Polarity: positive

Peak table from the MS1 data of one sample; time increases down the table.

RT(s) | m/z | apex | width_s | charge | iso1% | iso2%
613 | 112.524 | 1.1e1 | 7 | - | - | -
614 | 114.019 | 6.3e0 | 3 | - | - | -
614 | 186.960 | 3.7e1 | 4 | - | - | -
615 | 367.130 | 3.8e1 | 5 | - | - | -
615 | 128.955 | 2.9e1 | 5 | - | - | -
615 | 700.309 | 4.5e1 | 6 | - | - | -
615 | 368.135 | 2.7e1 | 8 | - | - | -
615 | 141.003 | 1.1e1 | 2 | - | - | -
615 | 678.330 | 1.1e1 | 6 | - | - | -
616 | 571.202 | 1.2e1 | 7 | - | - | -
617 | 153.979 | 1.0e1 | 5 | - | - | -
618 | 135.125 | 9.9e0 | 3 | - | - | -
618 | 354.256 | 4.1e1 | 7 | - | - | -
618 | 404.320 | 2.7e1 | 11 | - | - | -
619 | 390.302 | 2.1e1 | 7 | - | - | -
619 | 569.218 | 9.1e0 | 6 | - | - | -
619 | 143.043 | 7.1e0 | 5 | - | - | -
620 | 381.251 | 4.0e1 | 6 | - | - | -
620 | 113.017 | 1.0e1 | 9 | - | - | -
620 | 113.968 | 4.8e1 | 4 | - | - | -
620 | 115.969 | 1.9e1 | 10 | - | - | -
620 | 111.528 | 1.7e1 | 8 | - | - | -
620 | 706.268 | 8.1e0 | 4 | - | - | -
621 | 390.312 | 2.4e1 | 9 | - | - | -
621 | 382.243 | 8.1e0 | 4 | - | - | -
622 | 139.994 | 2.7e1 | 9 | - | - | -
622 | 154.986 | 2.3e1 | 5 | - | - | -
622 | 335.246 | 4.3e1 | 6 | - | - | -
623 | 731.233 | 3.3e1 | 4 | - | - | -
623 | 779.256 | 8.1e0 | 5 | - | - | -
624 | 659.323 | 5.7e1 | 14 | 1 | 55 | -
624 | 367.133 | 4.3e1 | 5 | - | - | -
624 | 701.302 | 3.2e1 | 5 | 1 | 38 | -
624 | 102.028 | 9.1e0 | 5 | - | - | -
624 | 615.273 | 8.1e0 | 4 | - | - | -
624 | 367.126 | 4.1e1 | 6 | 2 | 24 | -
624 | 677.331 | 2.8e1 | 5 | - | - | -
624 | 117.971 | 8.1e0 | 3 | - | - | -
625 | 158.005 | 2.5e1 | 5 | - | - | -
625 | 571.198 | 1.5e1 | 4 | - | - | -
